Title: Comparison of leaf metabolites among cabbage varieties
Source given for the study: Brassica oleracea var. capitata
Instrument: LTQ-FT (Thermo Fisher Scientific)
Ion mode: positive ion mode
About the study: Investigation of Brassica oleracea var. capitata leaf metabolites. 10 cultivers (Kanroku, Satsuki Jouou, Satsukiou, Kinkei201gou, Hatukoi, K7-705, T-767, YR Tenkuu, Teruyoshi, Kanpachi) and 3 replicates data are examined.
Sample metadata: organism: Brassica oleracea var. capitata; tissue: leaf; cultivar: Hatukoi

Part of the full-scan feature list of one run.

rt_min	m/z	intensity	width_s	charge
42.42	380.039	2.0e4	12	-
42.42	753.551	1.2e4	12	-
42.42	702.523	7.9e3	19	-
42.46	574.491	3.2e4	318	-
42.46	551.853	2.1e4	38	-
42.46	746.506	1.3e4	94	-
42.46	712.487	1.3e4	19	-
42.46	342.732	1.2e4	21	-
42.46	540.593	1.0e4	46	-
42.49	878.504	1.2e4	12	-
42.52	583.414	5.7e4	13	1
42.52	308.000	2.4e4	12	-
42.52	626.281	8.1e3	13	-
42.55	463.130	2.2e4	50	-
42.55	379.045	1.1e4	12	-
42.55	1134.748	1.0e4	12	-
42.58	780.545	2.1e4	120	-
42.58	376.021	1.3e4	10	-
42.62	308.000	2.7e4	19	-
42.62	253.086	1.8e4	15	-
42.62	327.271	1.6e4	25	-
42.62	810.454	1.0e4	31	-
42.62	611.266	9.2e3	40	-
42.65	380.022	2.2e4	231	-
42.65	597.488	1.5e4	31	-
42.65	657.266	1.3e4	11	-
42.68	381.035	4.2e4	31	-
42.68	266.232	3.0e4	13	-
42.68	932.632	2.6e4	108	-
42.68	591.498	1.7e4	132	-
42.71	686.499	1.2e4	25	-
42.71	1295.772	1.2e4	17	-
42.71	1316.744	1.1e4	25	-
42.74	469.354	4.4e4	27	-
42.74	811.920	3.2e4	69	-
42.74	711.463	1.9e4	216	-
42.74	742.541	8.6e3	17	-
42.77	728.523	5.0e4	548	1
42.77	703.510	4.6e4	638	-
42.81	249.206	1.6e4	29	-
42.81	724.458	8.4e3	31	-
42.84	380.022	1.9e4	8	-
42.84	1146.754	1.4e4	44	-
42.84	933.635	1.4e4	35	-
42.84	711.482	1.3e4	19	-
42.84	714.506	1.3e4	37	-
42.87	224.185	1.1e4	15	-
42.87	811.902	9.1e3	27	-
42.90	522.355	4.0e4	17	-
42.90	266.232	3.4e4	36	-
42.90	1153.154	1.1e4	21	-
42.90	669.449	1.0e4	17	-
42.90	758.497	9.2e3	21	-
42.90	707.493	8.8e3	14	-
42.93	711.482	1.4e4	22	-
42.93	1102.621	1.0e4	31	-
42.93	1139.575	9.1e3	17	-
42.93	600.507	8.3e3	23	-
42.97	621.271	4.7e4	67	1
42.97	253.086	2.2e4	17	-
42.97	730.539	1.7e4	58	-
42.97	712.467	9.8e3	120	-
43.00	1121.732	2.2e4	86	-
43.00	673.480	2.0e4	19	-
43.00	1119.653	1.8e4	272	-
43.00	700.498	1.2e4	29	-
43.00	664.492	9.6e3	14	-
43.00	711.527	9.1e3	81	-
43.03	685.496	2.7e4	437	-
43.03	253.086	1.7e4	12	-
43.03	1119.769	1.2e4	22	-
43.03	1147.756	1.2e4	10	-
43.03	249.205	1.2e4	18	-
43.03	753.551	1.0e4	38	-
43.03	540.927	8.3e3	41	-
43.03	810.342	8.0e3	51	-
43.07	345.282	1.4e4	49	-
43.07	382.039	8.1e3	10	-
43.10	551.853	2.0e4	60	-
43.10	556.173	9.8e3	29	-
43.10	704.489	9.0e3	20	-
43.10	1120.648	9.0e3	24	-
43.13	249.206	1.4e4	12	-
43.13	709.446	1.2e4	112	-
43.17	713.512	3.4e4	93	-
43.17	1101.770	8.8e3	14	-
43.17	378.050	7.7e3	14	-
43.20	704.523	4.5e4	543	-
43.20	747.517	1.0e4	10	-
43.23	1295.766	1.2e4	30	-
43.23	1118.793	9.6e3	60	-
43.23	810.939	9.4e3	24	-
43.27	699.460	1.1e4	30	-
43.27	710.472	1.0e4	34	-
43.27	702.537	9.4e3	40	-
43.27	541.614	8.5e3	14	-
43.30	253.086	1.5e4	10	-
43.30	711.512	1.4e4	69	-
43.30	762.527	1.3e4	32	-
43.30	631.397	9.7e3	34	-
43.37	551.352	3.5e4	20	-
43.40	713.511	3.4e4	38	-
43.40	710.484	2.8e4	452	-
43.40	309.998	2.2e4	38	-
43.40	376.021	1.6e4	38	-
43.40	249.206	1.5e4	22	-
43.40	724.456	9.5e3	28	-
43.43	1124.756	1.0e4	32	-
43.43	810.841	8.9e3	26	-
43.47	685.467	2.5e4	18	-
43.50	714.516	1.7e4	144	-
43.50	686.512	7.6e3	52	-
43.53	381.035	3.9e4	26	-
43.53	695.465	2.5e4	53	-
43.53	707.448	1.0e4	24	-
43.53	600.507	8.8e3	20	-
43.57	712.488	1.4e4	32	-
43.57	746.507	1.3e4	102	-
43.57	617.513	1.1e4	12	-
43.57	702.213	9.9e3	10	-
43.60	1103.704	4.4e4	939	-
43.60	266.232	3.0e4	16	-
43.60	609.269	2.1e4	28	-
43.60	480.157	1.9e4	56	-
43.60	818.914	1.7e4	50	-
43.60	545.943	1.2e4	30	-
43.60	851.548	1.2e4	20	-
43.60	698.484	1.1e4	26	-
43.60	708.436	1.1e4	66	-
43.60	596.476	1.0e4	24	-
43.63	327.271	2.5e4	88	-
43.63	309.997	2.5e4	14	-
43.63	997.765	1.3e4	50	-
43.67	686.499	1.1e4	55	-
43.67	725.475	1.1e4	94	-
43.70	308.000	3.0e4	42	-
43.70	376.021	1.7e4	22	-
43.70	669.449	1.2e4	88	-
43.70	378.018	1.2e4	26	-
43.70	540.929	9.9e3	24	-
43.70	685.427	9.7e3	38	-
43.70	537.149	8.9e3	16	-
43.73	266.232	3.2e4	10	-
43.73	253.086	1.7e4	26	-
43.73	1102.637	1.1e4	58	-
43.77	1095.574	9.5e3	20	-
43.80	693.449	3.9e4	304	1
43.80	713.511	3.4e4	43	-
43.80	308.000	3.0e4	8	-
43.80	836.537	1.4e4	22	-
43.80	810.340	8.1e3	27	-
43.83	707.481	1.3e4	306	-
43.83	702.537	8.9e3	16	-
43.83	657.449	8.9e3	35	-
43.83	703.479	8.1e3	33	-
43.87	480.157	2.0e4	114	-
43.87	576.507	1.1e4	41	-
43.87	686.470	1.1e4	14	-
43.87	728.487	1.0e4	52	-
43.87	810.468	9.1e3	16	-
43.90	1315.739	1.2e4	45	-
43.90	376.052	8.1e3	34	-
43.93	266.232	3.4e4	14	-
43.93	775.497	1.3e4	52	-
43.93	223.492	1.0e4	20	-
43.97	253.086	1.8e4	41	-
43.97	1295.767	1.3e4	66	-
43.97	1102.619	1.1e4	96	-
43.97	704.511	9.4e3	14	-
43.97	389.112	9.0e3	24	-
43.97	377.047	8.7e3	26	-
43.97	540.594	8.3e3	74	-
44.00	1123.717	2.4e4	39	-
44.00	959.571	1.3e4	46	-
44.00	1153.154	1.1e4	18	-
44.00	810.939	1.0e4	39	-
44.03	1124.605	2.1e4	173	1
44.03	600.507	1.0e4	10	-
44.03	707.494	1.0e4	44	-
44.03	223.495	9.6e3	20	-
44.03	540.622	9.3e3	43	-
44.06	573.487	4.6e4	559	-
44.06	954.557	2.2e4	68	-
44.06	597.487	1.5e4	64	-
44.06	540.602	9.4e3	21	-
44.10	685.466	2.5e4	21	-
44.10	938.593	2.3e4	68	-
44.10	266.232	2.2e4	14	-
44.10	309.997	2.1e4	19	-
44.10	613.495	1.8e4	25	-
44.10	345.282	1.4e4	108	-
44.10	613.505	1.2e4	54	-
44.13	745.502	2.6e4	283	-
44.13	687.512	1.1e4	15	-
44.13	391.285	8.7e3	13	-
44.16	541.615	1.2e4	21	-
44.19	1124.723	2.0e4	65	-
44.19	725.512	1.5e4	67	-
44.19	1060.512	1.4e4	15	-
44.19	641.271	1.3e4	158	-
44.19	712.467	1.0e4	134	-
44.19	709.497	8.2e3	12	-
44.22	775.536	6.0e4	70	1
44.22	685.450	4.3e4	528	1
44.22	1104.707	1.7e4	52	-
44.22	612.290	9.8e3	19	-
44.22	728.489	8.5e3	13	-
44.22	1123.534	8.5e3	51	-
44.22	937.534	8.2e3	21	-
44.26	688.500	4.8e4	443	-
44.26	937.590	4.1e4	56	-
44.26	308.000	3.0e4	40	-
44.26	700.500	1.5e4	27	-
44.26	654.509	1.2e4	37	-
44.29	707.433	2.4e4	365	-
44.29	1118.794	1.1e4	70	-
44.29	591.499	1.1e4	33	-
44.35	266.232	2.5e4	11	-
44.35	613.472	1.3e4	33	-
44.35	696.469	1.3e4	21	-
44.35	377.048	8.8e3	31	-
44.38	689.503	1.7e4	98	-
44.38	613.495	1.6e4	37	-
44.38	378.018	1.5e4	11	-
44.38	718.547	1.4e4	45	-
44.38	954.645	1.1e4	58	-
44.38	714.505	9.3e3	8	-
44.41	671.465	3.6e4	417	-
44.41	463.131	2.8e4	170	-
44.41	710.473	9.3e3	14	-
44.41	540.928	8.1e3	43	-
44.45	309.997	2.2e4	15	-
44.45	1101.616	1.8e4	75	-
44.45	613.458	1.7e4	52	-
44.45	955.561	1.2e4	66	-
44.45	699.460	7.7e3	27	-
44.48	595.472	2.2e4	158	-
44.48	851.549	1.4e4	21	-
44.48	775.521	1.1e4	66	-
44.48	686.432	8.5e3	16	-
44.48	777.540	8.1e3	16	-
44.51	1315.740	1.3e4	21	-
44.51	1062.508	1.2e4	24	-
44.51	744.516	9.0e3	23	-
44.54	713.511	3.6e4	17	-
44.54	309.997	2.4e4	12	-
44.54	1495.796	1.8e4	126	-
44.54	615.489	1.6e4	68	-
44.54	617.514	1.3e4	29	-
44.54	610.298	1.2e4	12	-
44.54	541.615	9.8e3	14	-
44.54	726.377	9.5e3	12	-
44.54	709.497	9.2e3	31	-
44.58	266.232	3.0e4	29	-
44.58	1125.605	1.0e4	57	-
44.64	611.287	3.9e4	363	-
44.64	541.281	3.1e4	99	-
44.64	707.449	1.6e4	36	-
44.64	249.206	1.6e4	58	-
44.64	708.485	8.0e3	38	-
44.64	731.542	7.6e3	8	-
44.67	380.037	2.3e4	20	-
44.67	759.573	9.2e3	16	-
44.67	338.342	8.8e3	16	-
44.70	253.086	1.4e4	24	-
44.70	718.573	8.9e3	44	-
44.74	782.570	2.8e4	94	-
44.74	685.426	9.2e3	24	-
44.74	1100.712	9.1e3	24	-
44.74	1105.667	8.0e3	18	-
44.74	711.527	7.6e3	60	-
44.77	742.538	7.6e3	12	-
44.81	702.475	1.3e4	42	-
44.84	717.571	3.7e4	58	-
44.84	381.035	3.6e4	8	-
44.84	609.269	2.7e4	59	-
44.84	249.206	1.3e4	24	-
44.84	702.213	1.2e4	10	-
44.84	223.491	1.0e4	49	-
44.87	713.512	3.4e4	158	-
44.87	495.114	2.2e4	94	-
44.87	327.271	1.8e4	12	-
44.87	376.021	1.8e4	36	-
44.87	685.507	1.6e4	113	-
44.87	810.939	1.1e4	44	-
44.87	235.186	1.1e4	56	-
44.94	685.466	2.0e4	71	-
44.97	575.503	2.8e4	451	-
44.97	1102.637	1.3e4	18	-
44.97	1372.971	9.6e3	30	-
44.97	716.538	9.4e3	14	-
45.00	382.029	3.2e4	138	-
45.00	686.499	1.1e4	22	-
45.00	610.306	8.5e3	30	-
45.04	695.465	2.5e4	63	-
45.04	697.481	2.1e4	155	-
45.04	377.046	1.4e4	22	-
45.04	610.274	1.2e4	36	-
45.04	1101.768	1.2e4	20	-
45.04	708.437	1.0e4	62	-
45.04	836.538	9.2e3	22	-
45.07	469.354	4.5e4	217	1
45.07	687.465	1.4e4	57	-
45.07	709.448	1.2e4	24	-
45.07	1125.727	9.3e3	72	-
45.07	687.512	9.0e3	10	-
45.07	684.467	7.8e3	18	-
45.10	596.475	1.5e4	70	-
45.10	810.455	9.7e3	40	2
45.14	1104.706	1.3e4	60	-
45.14	730.528	1.1e4	14	-
45.17	711.482	1.5e4	104	-
45.17	556.173	1.2e4	40	-
45.17	1140.573	9.6e3	12	-
45.20	380.037	2.6e4	26	-
45.20	327.271	2.1e4	18	-
45.20	783.574	1.2e4	26	-
45.20	1369.954	1.2e4	36	-
45.20	702.214	1.0e4	24	-
45.20	1102.619	9.4e3	30	-
45.24	1119.767	1.2e4	32	-
45.24	609.238	1.1e4	40	-
45.27	266.232	2.6e4	18	-
45.27	1023.780	1.0e4	22	-
45.30	713.502	1.5e4	30	-
45.34	726.507	3.6e4	359	1
45.34	725.495	3.4e4	471	-
45.34	309.998	2.7e4	46	-
45.34	376.021	1.6e4	20	-
45.37	381.035	4.0e4	24	-
45.37	308.000	3.4e4	36	-
45.37	382.029	3.0e4	24	-
45.37	699.496	2.6e4	258	-
45.37	1320.773	1.0e4	20	-
45.37	725.474	9.1e3	38	-
45.37	810.341	8.4e3	16	-
45.37	811.901	8.1e3	12	-
45.40	672.468	1.6e4	68	-
45.40	673.481	1.3e4	62	-
45.40	1123.533	1.0e4	66	-
45.40	731.543	7.6e3	14	-
45.44	705.526	2.5e4	343	-
45.44	688.489	1.6e4	30	-
45.44	712.488	1.2e4	40	-
45.44	954.559	1.0e4	20	-
45.44	726.326	8.1e3	64	-
45.47	327.271	2.1e4	28	-
45.47	1142.657	1.0e4	26	-
45.47	717.526	8.7e3	42	-
45.50	266.232	2.7e4	46	-
45.50	597.487	1.6e4	36	-
45.50	1083.688	1.1e4	18	-
45.54	724.458	1.2e4	77	-
45.54	1101.767	1.1e4	30	-
45.54	710.472	1.0e4	10	-
45.54	640.288	9.1e3	32	-
45.57	1139.571	1.2e4	46	-
45.57	956.622	1.0e4	20	-
45.57	540.593	9.6e3	42	-
45.57	810.843	9.3e3	28	-
45.57	726.378	9.2e3	28	-
45.60	249.206	1.4e4	30	-
45.64	378.018	1.5e4	16	-
45.67	381.035	3.3e4	8	-
45.67	308.000	3.0e4	18	-
45.70	1220.780	8.9e3	16	-
45.77	382.029	3.3e4	26	-
45.77	380.037	2.2e4	10	-
45.77	702.523	8.0e3	16	-
45.80	1124.723	1.9e4	38	-
45.80	810.437	1.2e4	103	-
45.80	1153.658	9.4e3	18	-
45.80	1140.583	8.6e3	18	-
45.80	391.284	8.0e3	20	-
45.84	828.576	1.2e4	142	-
45.87	309.997	2.2e4	12	-
45.87	684.468	9.4e3	26	-
45.87	223.491	9.3e3	20	-
45.90	689.503	1.3e4	50	-
45.90	784.547	8.3e3	14	-
45.94	541.282	2.8e4	50	-
45.94	855.503	2.3e4	174	-
45.94	253.086	1.5e4	28	-
45.94	641.271	1.2e4	49	-
45.94	712.470	1.0e4	18	-
45.94	685.427	1.0e4	20	-
45.94	728.487	9.9e3	26	-
45.97	545.944	1.4e4	55	-
45.97	700.491	1.1e4	38	-
46.00	686.499	1.1e4	39	-
46.00	711.513	9.7e3	20	-
46.03	376.021	1.4e4	28	-
46.03	835.535	1.1e4	29	-
46.03	850.544	1.0e4	16	-
46.07	1142.660	1.1e4	31	-
46.10	308.000	3.1e4	8	-
46.10	1114.846	9.8e3	30	-
46.16	609.269	2.3e4	16	-
46.16	1139.578	1.1e4	23	-
46.20	345.282	1.6e4	26	-
